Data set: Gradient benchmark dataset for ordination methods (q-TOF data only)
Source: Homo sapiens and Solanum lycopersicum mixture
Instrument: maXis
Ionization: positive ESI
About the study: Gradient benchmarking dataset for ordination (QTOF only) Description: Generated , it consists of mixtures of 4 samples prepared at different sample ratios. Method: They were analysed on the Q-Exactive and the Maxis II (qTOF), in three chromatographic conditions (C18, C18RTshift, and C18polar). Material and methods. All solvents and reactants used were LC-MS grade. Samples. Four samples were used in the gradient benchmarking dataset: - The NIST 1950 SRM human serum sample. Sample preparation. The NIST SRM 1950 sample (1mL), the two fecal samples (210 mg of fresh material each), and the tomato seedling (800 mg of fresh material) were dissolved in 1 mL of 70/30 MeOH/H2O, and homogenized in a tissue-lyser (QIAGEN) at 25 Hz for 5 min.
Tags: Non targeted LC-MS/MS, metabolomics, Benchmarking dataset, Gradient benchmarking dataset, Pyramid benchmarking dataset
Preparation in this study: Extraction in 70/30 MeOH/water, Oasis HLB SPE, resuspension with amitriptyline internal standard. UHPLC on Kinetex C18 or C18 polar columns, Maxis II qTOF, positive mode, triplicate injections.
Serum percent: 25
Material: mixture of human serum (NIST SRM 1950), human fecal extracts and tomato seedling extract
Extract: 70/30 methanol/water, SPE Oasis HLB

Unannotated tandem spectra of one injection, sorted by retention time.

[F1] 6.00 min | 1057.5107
large (>20%): 1057.5231
small (<20%): 85.0271; 142.9400; 155.0695; 156.0740; 167.0704; 211.1748; 241.0681; 274.2294; 298.1370; 332.1100; 371.2512; 583.2251; 622.0036; 874.2081; 918.2039; 934.2230; 1039.5704

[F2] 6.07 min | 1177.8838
large (>20%): 357.2782; 358.2817
small (<20%): 339.2675; 375.2892; 376.2928; 785.5903; 786.5944

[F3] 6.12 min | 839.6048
large (>20%): 447.3094; 448.3132
small (<20%): 297.2231; 315.2296; 333.2416; 334.2474; 377.2654; 411.2921; 412.2878; 429.2986; 430.3001; 449.3163; 487.3336

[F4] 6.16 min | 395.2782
large (>20%): 395.2774
small (<20%): 85.0276; 93.0720; 109.1042; 130.0647; 144.0999; 155.0692; 191.1842; 205.1947; 219.2101; 229.1122; 307.2122; 326.0831; 339.2204; 355.1525; 355.2125; 373.2245; 393.2777

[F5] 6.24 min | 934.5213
large (>20%): 187.1081; 290.0862; 387.1339; 472.2227; 500.2176; 613.3028; 684.3340
small (<20%): 129.1029; 209.0960; 242.1470; 313.1987; 359.1412; 359.2289; 474.3220; 499.2858; 501.2211; 612.3753; 614.2983

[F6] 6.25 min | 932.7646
large (>20%): 187.1080; 290.0787; 387.1331; 500.2173; 501.2217; 613.2995; 684.3381
small (<20%): 86.0981; 102.0568; 129.1009; 143.1119; 171.1154; 188.1087; 211.1472; 473.2430; 473.3144; 614.2971; 755.3801

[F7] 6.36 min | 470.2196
large (>20%): 163.0395; 175.0779; 189.0898; 257.1545
small (<20%): 161.0624; 178.0483; 187.0772; 196.0615; 197.0928; 201.0913; 202.0945; 205.0490; 215.0739; 229.1184; 229.1568; 247.0972; 258.1559; 285.1525

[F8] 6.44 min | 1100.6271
large (>20%): 313.2744; 492.3103; 493.3141; 510.3221
small (<20%): 155.0106; 313.2287; 314.2763; 339.2669; 393.2410; 494.3131; 511.3302; 528.3280; 529.3411; 537.2828; 555.3005; 556.3060; 572.2961; 573.3045

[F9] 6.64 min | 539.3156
large (>20%): 104.1073; 483.2490
small (<20%): 146.9821; 184.0736; 240.0977; 337.2044; 337.2724; 439.2199; 473.1983; 484.2507; 502.3279

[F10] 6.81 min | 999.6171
large (>20%): 187.1476; 189.1632; 191.1432; 201.1642; 203.1803; 235.1339; 391.2979; 409.3093; 419.2935; 435.2881; 437.3045; 438.3074; 453.2991; 455.3131; 481.2941
small (<20%): 175.1477; 191.1788; 439.3207

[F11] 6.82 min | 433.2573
large (>20%): 433.2538
small (<20%): 120.0850; 133.0994; 135.0777; 145.1052; 156.0868; 161.1347; 165.0718; 165.0930; 175.1090; 184.0752; 185.1395; 253.1968; 255.2063; 268.1738; 331.2232; 355.2213; 373.2318

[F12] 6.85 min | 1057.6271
large (>20%): 184.0746; 1057.6206
small (<20%): 155.0704; 174.0266; 311.0783; 313.2762; 424.2934; 481.4527; 496.3293; 496.3576; 518.3078; 519.3204; 520.3323; 542.3181; 666.6992; 669.7640; 728.3892; 1039.6055
